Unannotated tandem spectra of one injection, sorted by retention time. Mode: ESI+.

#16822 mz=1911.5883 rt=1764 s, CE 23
intense (> 20 %)	169.1239 488.5533 579.9865 844.6033 993.7279

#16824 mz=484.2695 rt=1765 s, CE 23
intense (> 20 %)	53.9724 91.1095 96.0371 394.1904

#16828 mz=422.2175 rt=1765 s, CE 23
intense (> 20 %)	77.9656 83.0111 136.9158 303.9755

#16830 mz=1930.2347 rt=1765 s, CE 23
intense (> 20 %)	151.9462 202.0658 202.0892 218.5529 228.5820 254.2273 258.6821 284.9930 502.1805 765.8712 883.7098 957.0281 1729.3112

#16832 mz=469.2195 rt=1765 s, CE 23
intense (> 20 %)	61.9907 103.9899 185.0326 202.0891 285.8783 363.0785 469.2204

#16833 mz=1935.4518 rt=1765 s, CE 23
intense (> 20 %)	170.6472 194.2631 202.0892 235.5532 238.7895 254.4065 370.2657 1024.1375 1311.7614 1605.8809

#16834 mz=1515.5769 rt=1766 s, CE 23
intense (> 20 %)	157.2560 162.4530 243.3025 323.8195 344.6987 354.6673 655.9538 700.1052 840.8915 963.4159 973.6991

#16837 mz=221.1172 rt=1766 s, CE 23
intense (> 20 %)	90.9767 221.1174
moderate (5–20 %)	89.0711 95.9485 159.9358

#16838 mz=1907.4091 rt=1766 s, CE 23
intense (> 20 %)	192.3044 227.9898 234.9803 479.7535 558.8766 584.0644 720.2150 1092.2048 1114.4266 1402.2765

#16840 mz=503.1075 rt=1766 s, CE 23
intense (> 20 %)	94.9804 149.0448 167.0557 281.0516 296.7294 299.0617 301.2976 302.2504 307.1359 309.8946 415.0371

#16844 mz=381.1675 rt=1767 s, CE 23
intense (> 20 %)	381.1676
moderate (5–20 %)	67.8842 114.8760 202.0892 206.8726 276.2433

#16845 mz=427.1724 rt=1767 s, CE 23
intense (> 20 %)	427.1725
moderate (5–20 %)	86.0245 163.9101 397.6711

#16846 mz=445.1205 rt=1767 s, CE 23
intense (> 20 %)	52.0050 53.0112 86.8963 93.1049 120.1330 164.1108 185.8243 211.0449 243.8407 269.2028 359.0286 393.4536 438.5278

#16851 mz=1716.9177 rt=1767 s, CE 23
intense (> 20 %)	246.1179 423.4739 1236.5806

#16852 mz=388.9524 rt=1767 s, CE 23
intense (> 20 %)	52.0591 58.0188 80.0378 202.0658 257.2566 278.1018 349.1388

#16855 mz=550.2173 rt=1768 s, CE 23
intense (> 20 %)	86.0597 202.0658 267.9522 350.1538 387.1483 388.8978

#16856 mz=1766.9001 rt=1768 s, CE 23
intense (> 20 %)	158.2340 164.7564 188.0159 202.0891 306.9345 376.4370 538.1341 805.2761 955.1830 1134.8434 1246.3901

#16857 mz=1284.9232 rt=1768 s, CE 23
intense (> 20 %)	174.0843 216.1119 216.9649 283.3486 293.2719 409.2729 425.3760 443.1102 593.6052 693.9976

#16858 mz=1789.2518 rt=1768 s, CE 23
intense (> 20 %)	186.2117 229.8230 284.8923 605.2717 624.5514 793.9942 917.7516 954.9355 1097.6654 1715.1799

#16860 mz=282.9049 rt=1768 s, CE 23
intense (> 20 %)	158.1406 203.0852 251.2934
moderate (5–20 %)	91.0499

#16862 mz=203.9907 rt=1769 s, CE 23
intense (> 20 %)	202.0656 203.9905
moderate (5–20 %)	59.0146 87.0442 88.9779 102.0490 142.0096 150.9286

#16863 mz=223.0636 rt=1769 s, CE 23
intense (> 20 %)	223.0636
moderate (5–20 %)	61.9514 80.9050 112.9391 121.1258

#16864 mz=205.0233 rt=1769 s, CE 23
intense (> 20 %)	205.0232
moderate (5–20 %)	56.9962 62.0011 72.0580 88.9782 191.0872 195.8114

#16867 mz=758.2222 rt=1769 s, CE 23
intense (> 20 %)	239.0954 281.0511 299.0618 355.0701 359.0280 415.0363 429.0887 503.1072
moderate (5–20 %)	83.9752 107.9671 113.9239 127.1344 149.0450 167.0553 191.0176 221.0847 225.0438 341.0185 758.2219
faint (≤ 5 %)	80.9482 234.0363 563.0801

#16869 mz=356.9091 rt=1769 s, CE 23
intense (> 20 %)	233.2161 290.2837 302.9171 331.6599

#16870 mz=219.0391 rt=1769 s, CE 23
intense (> 20 %)	54.0808 97.1085 152.9290 219.0396

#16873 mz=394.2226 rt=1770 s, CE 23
intense (> 20 %)	134.1017 142.9073 202.0891 220.0695 297.1170 299.2842 341.2547 344.9541

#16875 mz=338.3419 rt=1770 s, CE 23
intense (> 20 %)	77.5885 83.3680 91.2984 96.1268 97.7373 109.4147 163.4526 184.6483 191.5114 193.5755 224.2095 338.3418

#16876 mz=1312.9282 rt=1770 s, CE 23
intense (> 20 %)	141.8860 154.9046 202.0891 274.0569 301.2835 307.7067 358.7976 517.4721 559.3441 1041.2212

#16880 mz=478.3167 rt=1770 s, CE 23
intense (> 20 %)	58.0700 176.8879 303.0243 340.7441 441.7033

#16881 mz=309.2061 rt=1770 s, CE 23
intense (> 20 %)	110.1491 195.1848 205.7924 255.7702 291.8561

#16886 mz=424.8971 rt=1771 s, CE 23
intense (> 20 %)	100.0562 118.8876 328.9030

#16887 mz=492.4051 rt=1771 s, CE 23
intense (> 20 %)	80.0232 102.9056 121.0477 163.2009 186.9517 202.0891

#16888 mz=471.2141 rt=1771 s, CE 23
intense (> 20 %)	224.9737 431.4038 471.2153
moderate (5–20 %)	119.9593 232.0884 423.3207

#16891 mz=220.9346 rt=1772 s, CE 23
intense (> 20 %)	75.9954 84.9461 90.9767 193.1224 207.8472
moderate (5–20 %)	86.9920

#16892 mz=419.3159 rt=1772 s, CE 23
intense (> 20 %)	51.9781 96.9851 334.7708

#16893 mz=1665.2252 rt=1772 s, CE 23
intense (> 20 %)	152.3906 185.7951 202.0891 295.4511 394.6194 497.6110 934.2122 951.3981 1041.6921 1534.0295 1550.6737

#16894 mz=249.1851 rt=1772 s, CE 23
intense (> 20 %)	75.0007 88.9782 121.8679 168.9677 189.1076 202.0890 249.1844

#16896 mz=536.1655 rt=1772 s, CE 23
intense (> 20 %)	86.8651 274.0136 277.7613 281.0528 299.0618 300.2657 415.0393 503.1071

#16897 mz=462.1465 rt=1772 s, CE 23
intense (> 20 %)	50.1386 56.3271 62.3169 112.0722 190.2681 239.1057 311.0557

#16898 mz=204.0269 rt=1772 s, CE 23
intense (> 20 %)	204.0270
moderate (5–20 %)	88.9782 117.8624

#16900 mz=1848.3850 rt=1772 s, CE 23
intense (> 20 %)	161.6223 184.6904 260.9632 520.7058 1296.8217 1324.9879 1478.9099

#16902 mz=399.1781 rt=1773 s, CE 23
intense (> 20 %)	399.1778
faint (≤ 5 %)	87.9472 97.9048 111.9326 168.9194 265.0727 322.7516 349.3244

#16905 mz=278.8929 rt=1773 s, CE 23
intense (> 20 %)	51.7954 85.3432 100.6991 122.3863 202.0657

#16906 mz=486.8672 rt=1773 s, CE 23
intense (> 20 %)	54.0202 62.0408 77.8868 90.9838 114.9118 297.6924 303.7054 437.0355 480.4683

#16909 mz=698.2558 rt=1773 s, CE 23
intense (> 20 %)	168.8033 198.2373 202.0658 239.0950 295.1028 299.0633 369.1227 521.9548 526.9639 557.8245 558.3854

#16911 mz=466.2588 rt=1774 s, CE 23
intense (> 20 %)	100.0535 112.0752 161.8731 196.9747 226.1428 269.2307 443.9731

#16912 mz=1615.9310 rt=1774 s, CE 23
intense (> 20 %)	150.3178 216.9489 316.5956 335.4877 348.1818 381.7745 414.3715 567.4349 678.6607 1165.1930 1301.5038 1301.7008 1539.7501

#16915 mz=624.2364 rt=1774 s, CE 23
intense (> 20 %)	69.0842 72.1013 101.9661 103.9359 121.8369 134.9833 295.1017 309.2458 315.1147

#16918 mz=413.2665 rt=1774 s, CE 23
intense (> 20 %)	413.2660
moderate (5–20 %)	66.0559 78.1104 141.0136 148.1452 190.1869 201.1421 305.7788 393.4548 398.8351

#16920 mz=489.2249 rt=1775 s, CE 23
intense (> 20 %)	489.2245
moderate (5–20 %)	52.9445 71.9505 108.0402 116.0618 168.8270 276.0917 318.0602

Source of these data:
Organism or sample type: Homo sapiens
Mass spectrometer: Thermo Orbitrap Exploris 240
Material: cultured fibroblast cells
Strain: HFF-hTERT fibroblasts
Treatment: mock infection
Time: 24 hours post infection
Run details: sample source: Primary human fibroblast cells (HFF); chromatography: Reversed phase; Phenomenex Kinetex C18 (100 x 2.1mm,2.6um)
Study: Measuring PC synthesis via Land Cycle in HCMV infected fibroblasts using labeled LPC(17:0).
